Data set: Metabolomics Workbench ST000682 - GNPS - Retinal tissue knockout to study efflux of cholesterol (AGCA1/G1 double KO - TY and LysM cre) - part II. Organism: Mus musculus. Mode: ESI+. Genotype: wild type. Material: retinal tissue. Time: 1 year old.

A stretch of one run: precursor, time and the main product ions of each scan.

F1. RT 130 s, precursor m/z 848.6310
strong (>30%): 716.5546
medium (5-30%): 503.3086 848.6268
weak (<5%): 604.3696

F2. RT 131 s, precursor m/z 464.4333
strong (>30%): 171.1370 313.2048 331.2165 377.1978 377.2953
medium (5-30%): 88.1124 195.1217 292.2978 295.1956 321.0292 336.2226 377.0936 395.2073 464.4311
weak (<5%): 317.1792 446.3082

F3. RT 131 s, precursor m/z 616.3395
strong (>30%): 171.1380 313.2050 331.2161 464.3173 464.3566 464.4316 616.3415
medium (5-30%): 86.0719 195.1201 213.1129 292.2946 295.1992 310.3081 321.0359 336.2324 343.1815 355.2539 377.0891 377.1923 377.2083 377.2690 377.3043 377.3264 395.2084 446.3012 453.3583 469.3466 575.4155 581.4086 599.4528
weak (<5%): 336.2146 345.2216 354.2307 377.1057 425.3223 446.3192

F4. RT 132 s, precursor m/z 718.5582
strong (>30%): 672.5272 718.5579
medium (5-30%): 459.2777

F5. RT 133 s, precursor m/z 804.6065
strong (>30%): 672.5266 718.5557 804.6027
medium (5-30%): 787.5836
weak (<5%): 459.2813 504.3124 505.3125

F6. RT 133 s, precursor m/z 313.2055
strong (>30%): 301.1416 301.2123
medium (5-30%): 91.0545 149.0229 274.2730 313.2080

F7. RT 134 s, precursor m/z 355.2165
strong (>30%): 151.0959 313.2057 331.2153 333.3001 350.3258
medium (5-30%): 295.1929 301.1422 301.2120 355.2142

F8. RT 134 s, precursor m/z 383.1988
strong (>30%): 355.2832 383.1994
medium (5-30%): 301.2106 313.2052 331.2177
weak (<5%): 119.0852

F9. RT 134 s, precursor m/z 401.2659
strong (>30%): 399.3095 401.2657
medium (5-30%): 355.2818 383.1990

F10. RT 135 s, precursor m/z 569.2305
strong (>30%): 428.3751 569.2316
medium (5-30%): 383.1982 399.3098 401.2677
weak (<5%): 369.3032

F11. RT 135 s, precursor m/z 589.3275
strong (>30%): 589.3279
medium (5-30%): 59.0630 428.3752 569.2318
weak (<5%): 311.2558 399.3078 401.2664

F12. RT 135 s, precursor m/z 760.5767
strong (>30%): 415.2555 628.5045 760.5811
medium (5-30%): 133.0858 177.1102 589.3301 589.4327

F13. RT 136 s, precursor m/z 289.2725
strong (>30%): 149.0229
medium (5-30%): 135.1193 191.1792 285.2374
weak (<5%): 121.1014 285.2247 285.3372

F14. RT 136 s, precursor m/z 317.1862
strong (>30%): 313.2068
medium (5-30%): 149.0225 191.1791 289.2531 295.2018 317.1886
weak (<5%): 285.2371 285.3294

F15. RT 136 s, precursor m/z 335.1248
strong (>30%): 313.2061 331.2147 335.1234
medium (5-30%): 149.0244 191.1796 289.2590 295.2087 317.1164 317.1887
weak (<5%): 295.1888 327.2219

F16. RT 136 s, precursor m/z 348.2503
strong (>30%): 313.2067 317.1221 331.2183 335.1265 348.2521
medium (5-30%): 149.0254 191.1810 289.2543 295.2021 313.2928 317.1843 317.2058 327.2258 331.0000 335.1820 335.2062 335.2570 336.2322
weak (<5%): 285.1296 295.2629 317.2420 335.2857 345.2248

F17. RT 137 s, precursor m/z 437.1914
strong (>30%): 149.0221 386.4008 437.1960
medium (5-30%): 313.2067 331.2173 355.2204 371.2544 377.1988 391.2867 391.3491 395.2094
weak (<5%): 167.0354 295.1957

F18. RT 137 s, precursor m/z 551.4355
strong (>30%): 487.2806 546.3596
medium (5-30%): 313.2064 386.4007 437.1968 551.4310

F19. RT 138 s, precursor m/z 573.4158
strong (>30%): 487.2814 546.3588 573.4194
medium (5-30%): 313.2072 331.2147 386.4023 437.1949 534.2975 551.3520 551.4377
weak (<5%): 551.2491

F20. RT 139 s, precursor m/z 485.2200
strong (>30%): 429.1606 485.2237
medium (5-30%): 223.0524 279.1148 373.0999
weak (<5%): 59.0628 147.0198 147.1201 159.0778 215.1399 241.0638 241.1938 271.2060 297.1227 305.0408 324.3290 335.1886 427.3880

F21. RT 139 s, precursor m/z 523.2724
strong (>30%): 485.2237 523.2783
medium (5-30%): 59.0630 429.1608 485.3165
weak (<5%): 223.0534 235.1489 271.2076 279.1163 331.1465 373.0987 463.3056 485.3970

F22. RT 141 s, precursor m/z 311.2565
strong (>30%): 287.2427 289.2768 311.2571
medium (5-30%): 151.1185 287.1577 306.2022 306.2986
weak (<5%): 55.0588 121.1057 123.0829 135.1259 139.1139 149.1358 163.1147 173.1008 183.1170 192.1118 203.1367 203.1507 227.2099 269.2402 294.2088 306.1780 306.3163

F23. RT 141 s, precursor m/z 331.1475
strong (>30%): 220.1247 235.1476 311.2553 331.1468
medium (5-30%): 91.0562 149.0220 150.0262 205.1009 223.1467 236.1207 251.1439 287.2394 289.2709 306.2926 314.1496
weak (<5%): 119.0867 147.0803 206.0918 221.1159 225.0669 237.1650 311.1434

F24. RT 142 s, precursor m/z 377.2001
strong (>30%): 220.1250 235.1483 311.2523 331.1474
medium (5-30%): 149.0235 205.1022 223.1497 236.1243 251.1461 287.2352 289.2738 292.9869 299.1248 314.1460 314.2812 331.2126
weak (<5%): 206.0889 207.1147 225.0728 234.1406 237.1619 271.0878 274.9698

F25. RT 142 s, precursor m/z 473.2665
strong (>30%): 59.0626 239.1489 435.3707 452.3951 473.2662
medium (5-30%): 133.0849 235.1472 331.1471 331.2151 377.3090
weak (<5%): 177.1107 220.1223 292.9847 311.2612 313.2083 377.1890 377.2377 452.3173

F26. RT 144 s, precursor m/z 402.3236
strong (>30%): 301.1453 383.3340
medium (5-30%): 59.0639 143.0898 157.0984 177.1587 187.1476 252.1832 269.1306 269.2203 269.2451 353.3136 383.1323 383.1785 383.2175 383.2791 385.3123 385.3452 402.3225
weak (<5%): 88.1133 163.1437 199.1412 321.2467 349.2991

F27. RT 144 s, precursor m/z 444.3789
strong (>30%): 59.0618 301.1414 383.3296 402.3199
medium (5-30%): 175.1291 187.1448 269.1398 321.2821 341.2230 342.2932 353.2601 353.2985 365.2881 367.3105 376.3337 383.1949 383.2267 383.2428 385.3140 395.2600 395.2838 395.3199 402.2238 402.3889 402.4120 412.1790 412.2362 412.2935 412.3140 412.3875 427.3574
weak (<5%): 131.0885 179.0782 269.2177 299.2621 301.2039

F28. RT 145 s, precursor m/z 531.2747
strong (>30%): 524.3737
medium (5-30%): 119.0859 184.0739 283.1752 496.4229 506.3637 531.2722
weak (<5%): 133.0650 479.3965

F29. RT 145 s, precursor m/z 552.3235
strong (>30%): 524.3709 531.2763
medium (5-30%): 88.1137 496.4218 506.3615 552.3264
weak (<5%): 119.0868 133.0641 184.0723 263.1288 283.1769 479.3980

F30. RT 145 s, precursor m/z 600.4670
strong (>30%): 524.3721 531.2761
medium (5-30%): 496.4207 506.3613 552.3220 600.4744
